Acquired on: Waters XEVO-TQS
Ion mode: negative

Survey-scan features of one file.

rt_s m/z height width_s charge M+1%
474 117.025 3.2e6 32 - -
474 225.029 3.2e6 24 - -
474 197.244 2.6e6 18 - -
474 224.645 2.5e6 24 - -
474 196.796 2.4e6 76 - -
474 208.768 2.4e6 24 - -
474 196.732 2.2e6 45 - -
474 173.236 2.1e6 53 - -
474 241.098 2.1e6 61 - -
474 210.945 2.0e6 34 - -
477 224.901 4.6e6 40 - -
477 225.157 3.8e6 26 - -
477 224.709 3.6e6 37 - -
477 224.965 3.3e6 21 - -
477 449.789 2.1e6 47 - -
477 252.877 1.9e6 32 - -
480 224.773 3.1e6 37 - -
480 224.837 3.0e6 29 - -
480 136.808 2.6e6 11 - -
480 154.606 2.2e6 45 - -
482 61.899 5.6e6 24 - -
482 225.285 2.6e6 55 - -
482 155.118 2.3e6 24 - -
482 236.617 2.1e6 16 - -
485 116.897 3.5e6 21 - -
485 95.320 2.8e6 37 - -
485 225.093 2.3e6 50 - -
485 141.289 2.1e6 34 - -
487 116.769 3.5e6 74 - -
487 194.427 3.3e6 79 - -
490 195.004 6.0e6 47 - -
490 195.068 5.9e6 71 - -
490 195.132 5.0e6 53 - -
490 194.684 4.9e6 100 - -
490 254.926 3.6e6 34 - -
490 264.913 3.5e6 32 - -
490 265.169 2.7e6 26 - -
490 216.642 2.5e6 100 - -
490 216.963 2.2e6 90 - -
490 197.116 2.2e6 95 - -
490 96.857 1.8e6 32 - -
493 505.992 1.8e7 24 - -
493 505.864 1.6e7 13 - -
493 505.608 1.6e7 18 - -
493 505.480 1.5e7 18 - -
493 505.544 1.4e7 16 - -
493 506.056 1.3e7 16 - -
493 505.416 1.3e7 21 - -
493 505.352 1.2e7 13 - -
493 216.835 3.8e6 21 - -
493 225.221 3.4e6 34 - -
493 506.568 3.3e6 8 - -
493 264.977 3.2e6 18 - -
493 217.027 3.0e6 26 - -
493 116.833 2.8e6 95 - -
493 506.632 2.7e6 16 - -
493 224.517 2.7e6 24 - -
493 507.016 2.6e6 11 - -
493 506.760 2.5e6 11 - -
493 265.233 2.4e6 47 - -
493 527.500 2.4e6 11 - -
493 527.820 2.3e6 18 - -
493 216.578 2.3e6 40 - -
493 118.945 2.2e6 37 - -
493 217.283 2.1e6 53 - -
493 174.901 2.0e6 68 - -
493 506.696 2.0e6 16 - -
493 507.080 1.9e6 13 - -
493 527.436 1.8e6 13 - -
493 224.453 1.8e6 45 - -
495 216.899 2.5e6 24 - -
495 197.180 2.2e6 66 - -
495 128.165 2.1e6 53 - -
495 184.888 2.1e6 34 - -
498 172.980 3.8e6 40 - -
498 264.785 3.5e6 53 - -
498 173.172 3.4e6 69 - -
498 121.314 2.0e6 18 - -
498 174.837 1.8e6 87 - -
501 119.265 3.2e6 21 - -
501 194.363 2.9e6 45 - -
501 134.759 2.4e6 42 - -
501 136.744 2.2e6 11 - -
501 134.951 2.0e6 84 - -
503 194.812 5.9e6 45 - -
503 208.832 2.5e6 55 - -
503 136.808 2.5e6 16 - -
503 208.704 2.4e6 58 - -
503 120.930 2.2e6 37 - -
503 137.192 2.1e6 74 - -
503 289.048 2.0e6 32 - -
503 111.006 1.9e6 26 - -
506 194.748 5.1e6 116 - -
506 172.788 4.6e6 82 - -
506 173.044 4.2e6 29 - -
506 264.721 2.8e6 29 - -
506 136.872 2.5e6 97 - -
506 116.640 2.4e6 58 - -
506 78.930 1.8e6 58 - -
509 173.108 5.5e6 63 - -
